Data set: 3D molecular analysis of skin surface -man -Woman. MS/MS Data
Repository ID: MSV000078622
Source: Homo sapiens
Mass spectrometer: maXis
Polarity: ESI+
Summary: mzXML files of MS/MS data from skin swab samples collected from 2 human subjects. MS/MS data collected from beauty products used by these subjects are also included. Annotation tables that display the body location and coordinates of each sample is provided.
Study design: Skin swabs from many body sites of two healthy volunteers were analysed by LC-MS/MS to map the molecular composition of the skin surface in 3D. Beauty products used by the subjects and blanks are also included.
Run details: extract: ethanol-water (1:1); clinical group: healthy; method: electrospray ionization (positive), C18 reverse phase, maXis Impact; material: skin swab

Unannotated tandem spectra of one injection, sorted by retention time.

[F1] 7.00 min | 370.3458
Mass | 354.9011 | 353.3244 | 352.3301 | 331.6675 | 326.2103 | 324.3260 | 324.2901 | 309.2765 | 301.2137 | 288.2792 | 287.7861 | 268.8840 | 249.8621 | 240.2056 | 195.0578 | 181.1618 | 142.0799 | 107.9454 | 107.0890 | 106.0880 | 105.9942 | 93.0702
norm. int. | 34.1 | 51.1 | 86.4 | 36.4 | 45.5 | 44.3 | 44.3 | 46.6 | 42.0 | 39.8 | 34.1 | 50.0 | 36.4 | 45.5 | 36.4 | 48.9 | 45.5 | 39.8 | 83.0 | 100.0 | 39.8 | 59.1

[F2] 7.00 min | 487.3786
Mass | 485.3481 | 485.2930 | 484.3534 | 481.2924 | 461.4272 | 428.3683 | 393.3188 | 385.1797 | 381.1595 | 351.0910 | 350.2860 | 343.2929 | 327.2139 | 311.0605 | 299.9509 | 299.2723 | 296.9015 | 295.2476 | 283.2700 | 281.1837 | 255.2289 | 201.0172
norm. int. | 70.2 | 50.9 | 72.0 | 61.4 | 50.9 | 72.0 | 47.4 | 45.6 | 70.2 | 54.4 | 56.2 | 77.2 | 77.2 | 100.0 | 75.4 | 59.7 | 49.1 | 49.1 | 47.4 | 73.7 | 80.7 | 64.9

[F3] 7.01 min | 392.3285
Mass | 390.1284 | 377.3383 | 377.3112 | 371.2244 | 357.2293 | 355.2085 | 342.9022 | 339.7292 | 292.2086 | 285.1689 | 279.0620 | 226.1224 | 218.8618 | 195.1161 | 150.9995 | 150.9726 | 149.0446 | 149.0264
norm. int. | 59.2 | 57.1 | 96.0 | 96.0 | 63.3 | 55.1 | 96.0 | 83.7 | 49.0 | 91.8 | 55.1 | 89.8 | 71.4 | 100.0 | 20.4 | 65.3 | 96.0 | 93.9

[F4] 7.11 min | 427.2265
Mass | 425.2975 | 425.2174 | 421.8038 | 420.3372 | 377.1608 | 347.9772 | 347.2574 | 345.2725 | 324.3187 | 283.0927 | 277.0779 | 265.1608 | 263.1587 | 248.7438 | 202.1023 | 201.9467 | 195.0635 | 162.0956 | 148.0285 | 142.9757 | 142.9413 | 116.0868
norm. int. | 42.3 | 100.0 | 78.9 | 45.1 | 50.7 | 52.1 | 57.7 | 64.8 | 45.1 | 49.3 | 47.9 | 66.2 | 60.6 | 49.3 | 45.1 | 56.4 | 54.9 | 69.0 | 52.1 | 56.4 | 52.1 | 66.2

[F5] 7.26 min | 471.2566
Mass | 469.3893 | 469.1626 | 455.3258 | 439.3445 | 406.1462 | 401.7505 | 401.1882 | 392.3367 | 391.3362 | 385.2968 | 385.2187 | 353.2197 | 346.2416 | 309.1890 | 297.8968 | 285.0580 | 273.0443 | 231.1173 | 215.1940 | 142.9375 | 134.0923 | 121.1012
norm. int. | 82.6 | 60.8 | 58.0 | 44.9 | 60.8 | 55.1 | 53.6 | 100.0 | 50.7 | 72.5 | 49.3 | 52.2 | 47.8 | 60.8 | 47.8 | 47.8 | 60.8 | 53.6 | 81.1 | 53.6 | 71.0 | 59.4

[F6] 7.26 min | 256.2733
Mass | 237.2292 | 214.9432 | 210.0840 | 202.1247 | 197.9170 | 197.1199 | 195.9259 | 171.9682 | 125.1376 | 87.0727 | 75.9419
norm. int. | 70.3 | 57.8 | 45.3 | 85.9 | 57.8 | 87.5 | 60.9 | 100.0 | 75.0 | 76.6 | 68.8

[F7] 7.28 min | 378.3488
Mass | 363.3257 | 361.1931 | 345.2127 | 344.9355 | 338.8529 | 338.0950 | 336.0781 | 333.4092 | 332.2583 | 300.0955 | 277.0376 | 256.9644 | 242.9335 | 242.0781 | 213.1903 | 195.1188 | 177.1211 | 175.9762 | 172.8801 | 157.8192 | 145.8740 | 107.9660
norm. int. | 100.0 | 63.5 | 67.3 | 75.0 | 61.5 | 80.8 | 69.2 | 55.8 | 50.0 | 55.8 | 78.8 | 98.1 | 98.1 | 80.8 | 71.1 | 100.0 | 84.6 | 67.3 | 92.3 | 51.9 | 92.3 | 76.9

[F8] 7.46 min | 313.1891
Mass | 311.2958 | 311.1629 | 308.6924 | 284.1047 | 271.2585 | 268.9723 | 259.1354 | 257.1434 | 255.1114 | 231.0962 | 208.1990 | 199.0218 | 168.8560 | 162.1082 | 161.0952 | 136.0490 | 135.0470 | 128.9552
norm. int. | 4.3 | 100.0 | 8.9 | 12.1 | 8.9 | 12.1 | 5.4 | 14.3 | 16.4 | 17.5 | 16.4 | 13.2 | 17.1 | 23.6 | 53.6 | 13.6 | 54.6 | 12.9

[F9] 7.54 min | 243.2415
Mass | 227.1803 | 207.1897 | 205.9026 | 203.9995 | 201.1444 | 187.1741 | 181.1567 | 167.1383 | 158.9591 | 153.1298 | 152.0654 | 149.1396 | 139.1469 | 139.1104 | 129.0887 | 125.0954 | 121.0992 | 119.9348 | 117.0872 | 103.0777 | 95.0913
norm. int. | 43.0 | 47.7 | 53.5 | 39.5 | 48.8 | 57.0 | 36.0 | 31.4 | 47.7 | 47.7 | 40.7 | 34.9 | 41.9 | 41.9 | 58.1 | 100.0 | 16.3 | 73.3 | 47.7 | 52.3 | 70.9

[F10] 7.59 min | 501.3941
Mass | 499.3819 | 485.3267 | 482.3544 | 478.7684 | 477.3803 | 467.2770 | 459.1349 | 437.2452 | 433.1476 | 401.2604 | 326.0094 | 301.0759 | 294.9265 | 284.2558 | 283.2606 | 262.3007 | 226.9481 | 221.1467 | 201.1105 | 193.2473 | 177.1108 | 163.1081
norm. int. | 61.8 | 54.0 | 50.0 | 71.1 | 67.1 | 63.2 | 57.9 | 80.3 | 43.4 | 40.8 | 59.2 | 39.5 | 48.7 | 36.8 | 88.2 | 52.7 | 100.0 | 51.3 | 69.8 | 56.6 | 42.1 | 42.1

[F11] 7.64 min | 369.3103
Mass | 367.2766 | 367.2133 | 359.7013 | 358.1781 | 357.7150 | 352.3491 | 347.0793 | 329.2368 | 329.1718 | 326.1602 | 323.2126 | 303.2448 | 300.1993 | 246.8328 | 84.0321
norm. int. | 100.0 | 42.4 | 33.0 | 11.0 | 12.7 | 13.6 | 35.6 | 22.9 | 14.4 | 28.0 | 6.8 | 39.8 | 20.3 | 19.5 | 42.4

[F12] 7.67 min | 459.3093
Mass | 457.3316 | 456.9204 | 456.3505 | 443.2206 | 440.0338 | 391.9748 | 383.3079 | 375.3043 | 370.9068 | 342.2802 | 329.1468 | 317.9252 | 313.0543 | 299.2349 | 293.1795 | 291.2302 | 284.2627 | 283.2477 | 271.9082 | 233.2221 | 218.0974 | 199.1231
norm. int. | 100.0 | 18.8 | 54.2 | 19.4 | 18.8 | 24.3 | 22.9 | 26.4 | 25.0 | 25.7 | 18.8 | 34.7 | 32.0 | 28.5 | 19.4 | 21.5 | 23.6 | 38.9 | 20.8 | 35.4 | 34.0 | 39.6

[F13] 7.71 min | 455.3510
Mass | 453.3075 | 453.2265 | 435.0422 | 423.3214 | 415.2367 | 414.1830 | 410.4854 | 399.8224 | 369.8416 | 361.3184 | 336.9584 | 314.8982 | 312.9131 | 305.2372 | 265.7995 | 200.1182 | 135.9400 | 121.0093
norm. int. | 87.9 | 58.6 | 53.5 | 55.1 | 65.5 | 51.7 | 89.7 | 48.3 | 94.8 | 53.5 | 100.0 | 20.7 | 44.8 | 69.0 | 56.9 | 94.8 | 58.6 | 63.8

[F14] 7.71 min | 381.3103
Mass | 379.2872 | 379.1847 | 379.1382 | 345.0431 | 340.1551 | 339.1648 | 338.8130 | 337.0497 | 336.3267 | 328.9695 | 314.2210 | 313.2132 | 295.1707 | 265.2223 | 252.8691 | 186.8795
norm. int. | 80.4 | 54.9 | 96.1 | 45.1 | 52.9 | 35.3 | 23.5 | 100.0 | 94.1 | 78.4 | 96.1 | 98.0 | 100.0 | 94.1 | 56.9 | 72.5

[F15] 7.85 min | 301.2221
Mass | 299.1652 | 281.2046 | 277.2606 | 259.2513 | 258.3133 | 258.2513 | 257.2380 | 253.2528 | 243.2415 | 240.2434 | 233.7393 | 214.1714 | 184.8857 | 167.1000 | 160.1382 | 139.1148 | 126.8333 | 125.1335 | 123.1137 | 117.0883 | 108.0842 | 98.1054
norm. int. | 25.8 | 19.8 | 22.0 | 39.5 | 23.1 | 100.0 | 26.9 | 20.3 | 28.0 | 21.4 | 20.3 | 17.0 | 18.7 | 18.7 | 21.4 | 37.9 | 24.7 | 28.6 | 15.9 | 18.7 | 19.8 | 25.8

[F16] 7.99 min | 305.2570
Mass | 303.0854 | 231.1235 | 193.0868 | 134.1178 | 129.9833
norm. int. | 100.0 | 94.7 | 100.0 | 92.2 | 65.8

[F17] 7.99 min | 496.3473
Mass | 494.8088 | 494.3558 | 494.2983 | 493.8383 | 493.3571 | 482.3587 | 481.3365 | 457.2988 | 449.2866 | 424.9199 | 362.9432 | 345.8976 | 341.3932 | 316.2240 | 313.2643 | 251.0875 | 243.1196 | 233.0669 | 226.9523 | 203.1844 | 189.0486 | 177.1108
norm. int. | 49.4 | 48.1 | 60.8 | 58.2 | 49.4 | 45.6 | 45.6 | 60.8 | 69.6 | 43.0 | 100.0 | 55.7 | 56.9 | 50.6 | 44.3 | 44.3 | 50.6 | 45.6 | 59.5 | 63.3 | 67.1 | 73.4

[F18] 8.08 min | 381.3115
Mass | 379.3300 | 379.2701 | 379.2430 | 364.2524 | 360.7060 | 356.2336 | 355.8806 | 355.2239 | 353.2425 | 345.2170 | 339.8323 | 338.2859 | 337.7224 | 327.2142 | 315.2162 | 312.9872 | 268.2776 | 256.2635 | 239.2411 | 227.0242 | 169.1951 | 84.9504
norm. int. | 100.0 | 38.3 | 49.4 | 48.1 | 42.0 | 38.3 | 46.9 | 27.2 | 55.6 | 29.6 | 69.2 | 48.1 | 49.4 | 51.8 | 38.3 | 50.6 | 46.9 | 28.4 | 69.2 | 42.0 | 59.2 | 25.9

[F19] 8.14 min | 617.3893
Mass | 615.8572 | 615.5865 | 614.3887 | 613.9403 | 591.6386 | 584.3781 | 583.8743 | 583.7883 | 583.3746 | 572.3251 | 561.8809 | 561.8555 | 547.3608 | 487.1703 | 457.2950 | 381.8716 | 370.1906 | 313.2974 | 312.2943 | 245.1414 | 187.1030 | 177.1136
norm. int. | 18.1 | 18.1 | 18.5 | 20.2 | 17.7 | 61.7 | 49.4 | 23.9 | 100.0 | 24.3 | 20.2 | 20.6 | 19.7 | 19.3 | 18.9 | 18.5 | 24.7 | 17.7 | 19.3 | 18.9 | 23.0 | 16.9

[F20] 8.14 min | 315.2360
Mass | 313.2052 | 297.2829 | 297.1285 | 295.1661 | 279.8877 | 277.2140 | 275.8935 | 245.0635 | 242.2181 | 241.0426 | 163.1235 | 118.1219
norm. int. | 86.6 | 53.9 | 77.0 | 100.0 | 57.7 | 92.3 | 67.3 | 86.6 | 48.1 | 92.3 | 63.5 | 67.3

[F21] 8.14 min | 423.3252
Mass | 421.8043 | 421.3262 | 421.2897 | 421.2404 | 421.1424 | 420.8810 | 420.2158 | 397.3596 | 385.2274 | 384.1891 | 381.3040 | 359.2188 | 353.2354 | 315.2802 | 242.2088 | 231.2630 | 223.8363 | 220.9339 | 137.9944 | 135.0047 | 123.0849 | 100.9722
norm. int. | 42.6 | 53.7 | 77.8 | 98.1 | 62.9 | 37.0 | 50.0 | 33.3 | 46.3 | 55.5 | 64.8 | 55.5 | 59.2 | 57.4 | 31.5 | 100.0 | 61.1 | 74.1 | 83.3 | 87.1 | 64.8 | 55.5

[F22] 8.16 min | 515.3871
Mass | 512.3255 | 512.2763 | 474.1158 | 437.3490 | 395.3287 | 381.2904 | 377.3141 | 361.2957 | 313.3040 | 313.2652 | 311.2916 | 310.1943 | 283.1763 | 277.2102 | 272.1475 | 265.2547 | 260.0139 | 259.1486 | 191.1779 | 189.1581 | 169.2002 | 135.0042
norm. int. | 38.0 | 30.0 | 39.0 | 33.0 | 35.0 | 66.0 | 50.0 | 49.0 | 44.0 | 36.0 | 100.0 | 41.0 | 33.0 | 45.0 | 36.0 | 41.0 | 40.0 | 36.0 | 48.0 | 47.0 | 58.0 | 33.0

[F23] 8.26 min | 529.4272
Mass | 527.3672 | 526.2573 | 525.8510 | 513.2048 | 512.7585 | 510.4224 | 497.3515 | 496.3047 | 495.3165 | 459.2073 | 431.2650 | 380.2707 | 370.1059 | 363.1745 | 309.9982 | 249.1865 | 226.9523 | 158.9615 | 150.1059 | 144.0939 | 105.9820 | 101.9644
norm. int. | 40.0 | 36.8 | 41.0 | 40.0 | 44.2 | 36.8 | 34.7 | 41.0 | 100.0 | 38.9 | 44.2 | 50.5 | 36.8 | 40.0 | 37.9 | 34.7 | 81.0 | 48.4 | 54.7 | 37.9 | 43.2 | 43.2

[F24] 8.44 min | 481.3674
Mass | 479.3481 | 479.2870 | 478.2681 | 473.9388 | 460.3941 | 451.3310 | 441.3541 | 439.5164 | 438.3365 | 413.8313 | 367.2061 | 346.2349 | 329.2299 | 324.1115 | 245.1507 | 195.8678 | 175.8024 | 173.0768 | 145.0991
norm. int. | 89.8 | 59.2 | 75.5 | 85.7 | 87.8 | 69.4 | 91.9 | 91.9 | 49.0 | 24.5 | 77.6 | 100.0 | 67.3 | 61.2 | 63.2 | 91.9 | 40.8 | 73.5 | 67.3

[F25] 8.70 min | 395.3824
Mass | 393.2959 | 393.2071 | 354.1526 | 340.1705 | 339.3232 | 337.6646 | 315.2910 | 287.2807 | 273.2490 | 255.2138 | 247.2431 | 231.1936 | 214.1597 | 182.8107 | 171.1138 | 159.1124 | 158.1101 | 154.0648 | 151.0366 | 135.1151 | 117.0723 | 92.0558
norm. int. | 50.0 | 100.0 | 31.8 | 25.0 | 29.7 | 29.7 | 31.1 | 26.4 | 27.7 | 25.7 | 27.7 | 24.3 | 31.8 | 29.7 | 27.0 | 27.0 | 23.0 | 29.7 | 34.5 | 30.4 | 35.1 | 29.7

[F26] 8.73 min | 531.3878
Mass | 529.7240 | 529.3859 | 529.3531 | 529.3208 | 528.4485 | 528.3234 | 521.1161 | 520.3986 | 520.1036 | 501.0381 | 490.1397 | 482.8663 | 467.3850 | 466.3693 | 465.1976 | 436.2890 | 404.9207 | 363.8047 | 325.0186 | 317.0813 | 224.2086 | 170.0376
norm. int. | 46.4 | 54.9 | 89.1 | 100.0 | 79.3 | 68.3 | 50.0 | 53.7 | 57.4 | 43.9 | 47.6 | 50.0 | 43.9 | 50.0 | 45.2 | 54.9 | 64.7 | 46.4 | 42.7 | 47.6 | 45.2 | 57.4

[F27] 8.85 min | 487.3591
Mass | 485.8480 | 485.7904 | 485.3460 | 485.3186 | 485.2926 | 462.7575 | 442.8596 | 420.8741 | 375.1494 | 372.8979 | 354.9947 | 354.0055 | 353.2606 | 352.9392 | 352.9064 | 350.9567 | 291.1618 | 286.9528 | 267.9710 | 239.1487 | 236.2004 | 226.9490
norm. int. | 36.5 | 88.1 | 100.0 | 33.3 | 53.2 | 42.1 | 31.7 | 34.1 | 35.7 | 23.0 | 34.1 | 24.6 | 27.0 | 25.4 | 23.0 | 24.6 | 25.4 | 27.0 | 30.2 | 30.2 | 42.1 | 38.1

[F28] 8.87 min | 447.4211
Mass | 445.3505 | 445.3084 | 445.2445 | 443.9908 | 435.7766 | 401.7661 | 382.2946 | 378.3437 | 317.0450 | 314.3224 | 313.3046 | 255.2720 | 242.9334 | 226.9576 | 198.2306 | 197.2200 | 144.8926 | 139.1465 | 134.9994 | 127.0817 | 125.8531 | 117.0922
norm. int. | 32.0 | 43.0 | 33.6 | 34.4 | 32.0 | 35.1 | 35.9 | 39.8 | 30.5 | 37.5 | 64.8 | 67.2 | 45.3 | 36.7 | 39.1 | 39.1 | 32.0 | 35.1 | 33.6 | 32.8 | 47.6 | 100.0

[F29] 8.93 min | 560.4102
Mass | 558.9091 | 558.5170 | 558.4400 | 558.3383 | 557.9857 | 557.4387 | 557.2103 | 525.3453 | 515.3323 | 462.3520 | 425.3554 | 425.1420 | 423.9465 | 421.8943 | 420.8811 | 279.1724 | 216.9264 | 210.1595 | 149.0741 | 121.0774 | 94.9905
norm. int. | 31.3 | 20.6 | 75.1 | 15.9 | 20.6 | 100.0 | 14.6 | 18.9 | 14.6 | 20.6 | 14.6 | 14.2 | 14.6 | 13.7 | 27.9 | 19.7 | 22.3 | 19.3 | 13.3 | 15.0 | 16.7

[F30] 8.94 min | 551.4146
Mass | 548.8471 | 548.1573 | 537.9962 | 534.4946 | 525.2814 | 514.8116 | 503.2650 | 483.0195 | 482.2501 | 481.2716 | 462.2664 | 459.2975 | 433.3386 | 406.9416 | 389.2257 | 315.0117 | 298.3544 | 287.1490 | 283.0964 | 279.7146 | 221.1440 | 117.9641
norm. int. | 77.1 | 62.3 | 70.5 | 60.7 | 65.6 | 63.9 | 80.4 | 59.0 | 78.7 | 85.3 | 83.6 | 85.3 | 62.3 | 60.7 | 100.0 | 65.6 | 67.2 | 60.7 | 67.2 | 83.6 | 77.1 | 75.4

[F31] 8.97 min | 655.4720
Mass | 655.4624 | 653.7146 | 653.3986 | 653.2343 | 652.1077 | 646.0742 | 645.8618 | 622.6624 | 621.4116 | 609.3560 | 521.8667 | 488.4455 | 447.9135 | 403.2530 | 383.2072 | 329.2388 | 315.0297 | 305.1441 | 245.9982 | 226.9529 | 195.1001 | 135.0102
norm. int. | 100.0 | 15.5 | 32.7 | 48.5 | 19.8 | 17.5 | 14.9 | 21.8 | 14.2 | 20.8 | 18.2 | 14.5 | 15.8 | 15.8 | 20.1 | 13.9 | 17.2 | 14.5 | 15.5 | 26.4 | 14.9 | 16.8

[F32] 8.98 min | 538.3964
Mass | 536.3958 | 536.2714 | 535.8935 | 535.3915 | 535.2856 | 523.7546 | 507.8008 | 504.8274 | 489.2635 | 474.9404 | 472.2552 | 458.9415 | 406.9445 | 401.9350 | 384.1970 | 289.9006 | 268.9597 | 265.9688 | 211.0548 | 200.9482 | 135.0014 | 107.9663
norm. int. | 66.0 | 73.6 | 81.1 | 86.8 | 79.3 | 67.9 | 64.2 | 66.0 | 64.2 | 64.2 | 73.6 | 79.3 | 83.0 | 84.9 | 67.9 | 100.0 | 66.0 | 73.6 | 64.2 | 73.6 | 69.8 | 79.3

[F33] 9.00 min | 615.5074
Mass | 613.4777 | 613.4006 | 613.3518 | 613.2877 | 611.9266 | 595.3435 | 583.4054 | 582.9008 | 582.3820 | 580.8461 | 503.8581 | 489.1760 | 478.3298 | 412.3717 | 411.9071 | 411.3533 | 373.1876 | 357.1929 | 348.9290 | 309.3336 | 272.9828 | 236.9358
norm. int. | 60.3 | 56.2 | 100.0 | 57.6 | 79.5 | 68.5 | 57.6 | 58.9 | 69.9 | 67.1 | 72.6 | 58.9 | 52.1 | 57.6 | 64.4 | 58.9 | 58.9 | 68.5 | 53.4 | 53.4 | 56.2 | 68.5

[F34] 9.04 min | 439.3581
Mass | 437.3713 | 437.2365 | 436.3397 | 392.9850 | 381.2970 | 371.1836 | 371.1568 | 353.0528 | 230.8188 | 226.9500 | 129.9905 | 104.0653
norm. int. | 14.8 | 100.0 | 9.9 | 29.6 | 21.6 | 27.8 | 19.8 | 19.8 | 9.3 | 19.8 | 31.5 | 16.1

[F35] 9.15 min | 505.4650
Mass | 475.7991 | 475.3087 | 447.2812 | 437.2371 | 391.8959 | 388.8519 | 314.3302 | 313.3093 | 293.7112 | 265.9652 | 255.2669 | 253.1036 | 252.8915 | 245.1942 | 239.1338 | 213.2285 | 197.2293 | 193.1395 | 141.1754 | 117.0919 | 113.1362 | 102.0931
norm. int. | 31.4 | 25.8 | 26.4 | 26.4 | 26.4 | 28.3 | 27.7 | 100.0 | 34.0 | 28.3 | 59.8 | 34.0 | 27.1 | 28.9 | 34.6 | 37.7 | 54.1 | 25.1 | 25.1 | 87.4 | 29.6 | 26.4

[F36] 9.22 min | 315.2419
Mass | 313.2022 | 291.9712 | 264.7951 | 245.2755 | 184.8883 | 169.8015 | 162.0705 | 127.8280 | 108.8614
norm. int. | 100.0 | 46.5 | 36.2 | 27.6 | 42.2 | 34.5 | 38.8 | 12.9 | 37.9

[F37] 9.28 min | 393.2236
Mass | 391.2807 | 391.1988 | 357.7451 | 309.9842 | 299.7617 | 265.9651 | 228.8149 | 226.9463 | 216.9291 | 199.7609 | 150.9728 | 122.0581 | 81.9329
norm. int. | 77.5 | 87.7 | 10.2 | 69.4 | 71.4 | 79.6 | 36.7 | 73.5 | 46.9 | 49.0 | 69.4 | 81.6 | 100.0

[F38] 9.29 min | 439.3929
Mass | 437.4192 | 437.3526 | 437.2325 | 432.2485 | 424.2262 | 399.1736 | 394.1478 | 373.9784 | 371.1585 | 363.9138 | 346.3784 | 324.0283 | 302.2194 | 285.1149 | 250.2364 | 243.1196 | 227.7501 | 226.9129 | 221.7534 | 135.0063 | 129.9877
norm. int. | 13.9 | 6.4 | 100.0 | 15.0 | 15.0 | 17.6 | 17.6 | 20.8 | 20.8 | 23.0 | 8.0 | 24.1 | 18.2 | 17.6 | 9.6 | 19.2 | 13.9 | 31.0 | 19.8 | 23.5 | 28.9

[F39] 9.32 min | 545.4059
Mass | 543.3853 | 543.3000 | 543.2440 | 542.9399 | 542.4771 | 503.2355 | 481.2681 | 474.9459 | 408.0534 | 406.9559 | 389.8690 | 342.8652 | 332.7738 | 270.9793 | 261.1492 | 240.0143 | 226.9430 | 223.0386 | 184.8933 | 158.9613 | 135.0226 | 135.0018
norm. int. | 33.9 | 42.8 | 40.2 | 52.7 | 33.9 | 51.8 | 33.0 | 33.9 | 38.4 | 100.0 | 32.2 | 50.0 | 35.7 | 58.9 | 44.7 | 47.3 | 33.0 | 38.4 | 39.3 | 41.9 | 41.1 | 42.8

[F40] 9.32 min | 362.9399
Mass | 361.3030 | 361.1971 | 361.1493 | 361.1101 | 360.3391 | 321.2368 | 315.1487 | 303.0054 | 297.1758 | 294.9433 | 268.2741 | 240.9834 | 234.1221 | 228.9501 | 227.9503 | 227.1019 | 226.9500 | 191.1089 | 158.9610 | 140.8986 | 135.0018 | 109.0273
norm. int. | 15.1 | 12.1 | 23.0 | 13.4 | 10.9 | 13.4 | 15.9 | 18.4 | 12.1 | 18.0 | 15.5 | 12.1 | 14.2 | 11.7 | 17.2 | 5.0 | 100.0 | 11.3 | 25.1 | 13.4 | 17.6 | 21.3

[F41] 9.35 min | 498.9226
Mass | 497.3742 | 496.8102 | 496.3889 | 496.3205 | 496.2249 | 464.2747 | 463.2548 | 455.2711 | 430.9097 | 430.3232 | 413.2643 | 362.9341 | 320.8670 | 298.0138 | 272.0458 | 270.9768 | 228.9624 | 227.9530 | 226.9506 | 199.1735 | 158.9640 | 90.9779
norm. int. | 10.5 | 12.1 | 9.6 | 11.6 | 8.5 | 9.8 | 8.1 | 6.9 | 7.4 | 11.9 | 7.8 | 7.4 | 11.0 | 6.5 | 8.5 | 7.8 | 9.6 | 17.7 | 100.0 | 9.4 | 9.8 | 11.0

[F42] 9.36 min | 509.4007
Mass | 507.8047 | 507.3320 | 507.2835 | 507.2130 | 506.3797 | 484.2665 | 474.7578 | 453.3752 | 444.1008 | 442.1193 | 441.2912 | 422.4950 | 382.2759 | 346.2829 | 309.9913 | 309.8582 | 270.9769 | 260.8909 | 238.9522 | 226.9464 | 129.9834
norm. int. | 37.5 | 100.0 | 46.6 | 43.3 | 30.0 | 36.7 | 8.3 | 21.7 | 44.1 | 30.0 | 23.3 | 32.5 | 21.7 | 25.8 | 32.5 | 21.7 | 25.8 | 25.0 | 33.3 | 43.3 | 39.2

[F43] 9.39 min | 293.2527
Mass | 291.1592 | 273.2077 | 258.1566 | 251.1479 | 250.1429 | 248.2328 | 238.8356 | 226.9496 | 217.0732 | 161.1352 | 160.1341 | 158.9646 | 158.1174 | 143.1354 | 142.1182 | 130.9952 | 90.9791
norm. int. | 11.6 | 12.2 | 10.6 | 15.0 | 11.2 | 4.1 | 5.0 | 10.0 | 10.6 | 27.8 | 100.0 | 33.1 | 11.6 | 3.4 | 15.6 | 6.6 | 19.7

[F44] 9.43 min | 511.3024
Mass | 509.5918 | 509.4525 | 509.3537 | 509.2544 | 508.3252 | 478.2858 | 468.7932 | 445.2721 | 443.2964 | 439.2497 | 435.7989 | 407.4196 | 362.9248 | 309.9951 | 306.9020 | 302.2134 | 230.1357 | 153.8425 | 144.9793 | 142.9378 | 122.0978 | 115.0750
norm. int. | 30.3 | 33.3 | 32.6 | 29.5 | 54.5 | 36.4 | 28.0 | 25.8 | 26.5 | 26.5 | 25.8 | 31.1 | 26.5 | 37.1 | 31.8 | 26.5 | 25.8 | 31.8 | 28.0 | 100.0 | 34.1 | 29.5

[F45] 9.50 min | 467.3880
Mass | 465.1652 | 463.2209 | 462.0695 | 460.3770 | 447.2730 | 411.0466 | 407.4555 | 396.7528 | 375.8482 | 354.8192 | 350.9313 | 311.9180 | 296.7135 | 290.9281 | 275.1139 | 270.9705 | 265.9653 | 258.7130 | 251.1256 | 230.1808 | 173.0768 | 140.1440
norm. int. | 83.6 | 40.0 | 40.0 | 45.5 | 74.6 | 52.7 | 60.0 | 94.6 | 41.8 | 100.0 | 69.1 | 87.2 | 98.2 | 65.5 | 80.0 | 49.1 | 87.2 | 100.0 | 83.6 | 81.8 | 69.1 | 70.9

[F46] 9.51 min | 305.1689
Mass | 303.1405 | 243.1202 | 223.1074 | 166.8504 | 135.0252 | 132.9910
norm. int. | 100.0 | 72.0 | 82.0 | 88.0 | 68.0 | 72.0

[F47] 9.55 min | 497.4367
Mass | 495.5603 | 495.3304 | 495.2613 | 494.5651 | 430.9125 | 345.2876 | 298.2753 | 295.1559 | 294.9337 | 294.0014 | 232.8060 | 229.7583 | 228.9506 | 228.8723 | 227.9506 | 226.9516 | 205.7800 | 203.1620 | 203.0599 | 174.0180 | 158.9692 | 158.0172
norm. int. | 9.8 | 13.4 | 15.6 | 17.3 | 14.6 | 10.1 | 9.1 | 12.0 | 14.4 | 10.3 | 12.5 | 9.1 | 10.6 | 9.6 | 10.1 | 100.0 | 10.6 | 9.1 | 10.8 | 11.0 | 12.5 | 10.6

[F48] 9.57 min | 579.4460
Mass | 577.8659 | 577.3954 | 576.4001 | 576.0352 | 552.3915 | 544.2830 | 454.8598 | 447.1931 | 445.9651 | 396.8243 | 378.8869 | 367.3244 | 357.2639 | 315.0121 | 243.9557 | 237.0765 | 226.9490 | 175.0381 | 164.9182 | 162.9457 | 133.0852 | 107.9683
norm. int. | 50.0 | 100.0 | 44.6 | 71.8 | 67.4 | 58.7 | 51.1 | 46.7 | 42.4 | 45.7 | 43.5 | 52.2 | 46.7 | 50.0 | 38.1 | 39.1 | 75.0 | 52.2 | 55.5 | 41.3 | 48.9 | 39.1

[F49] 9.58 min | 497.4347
Mass | 495.5696 | 495.3924 | 495.3614 | 495.2723 | 494.5596 | 488.9509 | 446.9701 | 430.2247 | 423.3671 | 416.9139 | 363.9339 | 362.9311 | 352.4317 | 343.1167 | 294.9334 | 293.9878 | 279.1890 | 271.0164 | 228.9597 | 226.9519 | 158.9629 | 135.0021
norm. int. | 8.8 | 8.0 | 7.5 | 7.1 | 13.2 | 11.3 | 6.8 | 8.0 | 8.2 | 9.9 | 6.8 | 14.4 | 8.8 | 7.3 | 11.3 | 8.0 | 8.0 | 6.8 | 7.3 | 100.0 | 6.9 | 14.8

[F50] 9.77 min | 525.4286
Mass | 523.8952 | 523.6012 | 523.2911 | 523.2471 | 522.5959 | 504.1921 | 499.1685 | 490.3024 | 451.3941 | 393.8997 | 340.6840 | 324.0146 | 320.8628 | 315.0255 | 299.3587 | 270.3136 | 257.9228 | 254.0638 | 249.1866 | 184.8914 | 173.0741 | 156.9581
norm. int. | 68.9 | 65.5 | 68.9 | 100.0 | 72.4 | 77.6 | 60.3 | 56.9 | 65.5 | 79.3 | 63.8 | 56.9 | 67.2 | 67.2 | 60.3 | 86.2 | 53.4 | 70.7 | 67.2 | 81.0 | 70.7 | 67.2

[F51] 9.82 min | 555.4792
Mass | 553.9321 | 553.4474 | 553.3514 | 553.3000 | 552.6354 | 552.4156 | 551.6441 | 524.9127 | 524.3976 | 488.8196 | 454.0544 | 417.7804 | 362.9290 | 352.8059 | 294.9307 | 284.9380 | 266.9728 | 226.9542 | 216.9238 | 198.9943 | 171.9244 | 158.9644
norm. int. | 100.0 | 57.3 | 80.9 | 57.3 | 60.3 | 73.5 | 64.7 | 57.3 | 60.3 | 83.8 | 61.8 | 64.7 | 58.8 | 55.9 | 61.8 | 57.3 | 66.1 | 63.2 | 63.2 | 66.1 | 55.9 | 63.2

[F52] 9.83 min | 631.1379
Mass | 629.4519 | 629.3689 | 597.4718 | 596.4362 | 589.4193 | 493.1274 | 453.0157 | 430.9683 | 430.9121 | 363.6608 | 362.9217 | 359.0870 | 348.2711 | 331.2989 | 324.9400 | 270.9740 | 251.1479 | 226.9509 | 215.0956 | 158.9016 | 148.1596 | 131.9513
norm. int. | 17.9 | 15.5 | 17.1 | 16.7 | 17.1 | 16.3 | 15.9 | 15.1 | 57.5 | 16.7 | 100.0 | 22.6 | 18.3 | 23.8 | 22.2 | 14.7 | 15.5 | 68.7 | 20.6 | 15.5 | 19.4 | 17.1

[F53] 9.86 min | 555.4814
Mass | 553.3101 | 552.8027 | 552.3651 | 551.9468 | 524.8939 | 490.2849 | 419.7099 | 314.9973 | 299.2486 | 299.2004 | 286.9532 | 284.9475 | 281.9341 | 281.0173 | 277.1078 | 275.2029 | 273.1598 | 265.9548 | 226.9434 | 216.9204 | 199.0191 | 107.9745
norm. int. | 72.3 | 86.2 | 100.0 | 83.1 | 69.2 | 66.2 | 75.4 | 67.7 | 49.2 | 49.2 | 52.3 | 67.7 | 58.4 | 47.7 | 50.8 | 50.8 | 63.1 | 75.4 | 47.7 | 55.4 | 83.1 | 84.6

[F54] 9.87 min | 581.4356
Mass | 579.6896 | 579.3478 | 579.2680 | 579.1436 | 578.8849 | 573.2963 | 547.3372 | 543.2894 | 516.6597 | 513.3899 | 448.8946 | 446.8141 | 444.9819 | 326.2610 | 283.2770 | 270.9802 | 239.2384 | 226.9510 | 174.0258 | 135.1223 | 135.0020 | 132.9853
norm. int. | 55.9 | 48.5 | 88.2 | 51.5 | 52.9 | 72.0 | 100.0 | 82.4 | 47.1 | 61.7 | 45.6 | 51.5 | 55.9 | 72.0 | 51.5 | 44.1 | 63.2 | 64.7 | 51.5 | 70.6 | 47.1 | 70.6

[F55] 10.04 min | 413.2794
Mass | 411.4076 | 411.3517 | 411.3181 | 402.2707 | 396.4207 | 372.2464 | 365.3405 | 318.9948 | 301.1400 | 237.0339 | 206.8923
norm. int. | 47.6 | 53.6 | 63.1 | 46.4 | 29.8 | 35.7 | 47.6 | 47.6 | 100.0 | 47.6 | 32.1

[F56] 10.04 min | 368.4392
Mass | 366.2616 | 366.1351 | 366.1055 | 353.1686 | 341.1516 | 329.2538 | 322.9273 | 301.2874 | 301.2044 | 268.2607 | 247.2308 | 232.1934 | 184.8886 | 128.9014 | 95.0876
norm. int. | 80.4 | 74.5 | 17.6 | 82.4 | 78.4 | 70.6 | 80.4 | 41.2 | 92.2 | 100.0 | 68.6 | 72.6 | 52.9 | 82.4 | 90.2

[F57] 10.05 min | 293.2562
Mass | 291.1698 | 273.2304 | 235.1199 | 229.1770 | 226.9451 | 221.2658 | 207.0957 | 160.1349 | 158.9620 | 143.1237 | 134.1736
norm. int. | 38.8 | 51.4 | 26.9 | 4.6 | 33.7 | 18.3 | 25.7 | 100.0 | 19.4 | 22.3 | 24.0

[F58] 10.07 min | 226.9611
Mass | 225.1035 | 212.1287 | 189.1283 | 188.9723 | 186.9772 | 185.1103 | 169.0762 | 167.1462 | 161.9691 | 158.9654 | 143.9603 | 100.0326 | 90.9763
norm. int. | 13.7 | 15.2 | 14.7 | 25.4 | 20.3 | 17.8 | 23.4 | 23.4 | 21.3 | 100.0 | 37.6 | 9.1 | 26.9

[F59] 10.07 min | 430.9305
Mass | 429.3295 | 429.2758 | 398.2647 | 362.9268 | 301.2730 | 301.2109 | 292.9241 | 267.1773 | 229.7463 | 227.9479 | 226.9495 | 226.7907 | 175.1171 | 158.9636
norm. int. | 12.7 | 13.5 | 19.5 | 17.9 | 4.0 | 13.1 | 7.2 | 17.9 | 8.0 | 14.7 | 100.0 | 17.1 | 5.2 | 19.1

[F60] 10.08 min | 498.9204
Mass | 497.3832 | 497.3078 | 497.2456 | 495.5652 | 434.8935 | 430.8978 | 429.1192 | 362.9210 | 362.0078 | 340.1483 | 336.3528 | 294.9324 | 285.9497 | 281.9925 | 265.9589 | 259.0942 | 231.0875 | 228.9536 | 227.9580 | 226.9502 | 200.9950 | 158.9633
norm. int. | 12.2 | 13.4 | 13.4 | 13.4 | 14.6 | 11.8 | 13.8 | 25.2 | 15.9 | 19.9 | 24.4 | 28.9 | 15.9 | 15.0 | 12.6 | 15.4 | 15.4 | 12.6 | 15.0 | 100.0 | 15.4 | 33.7
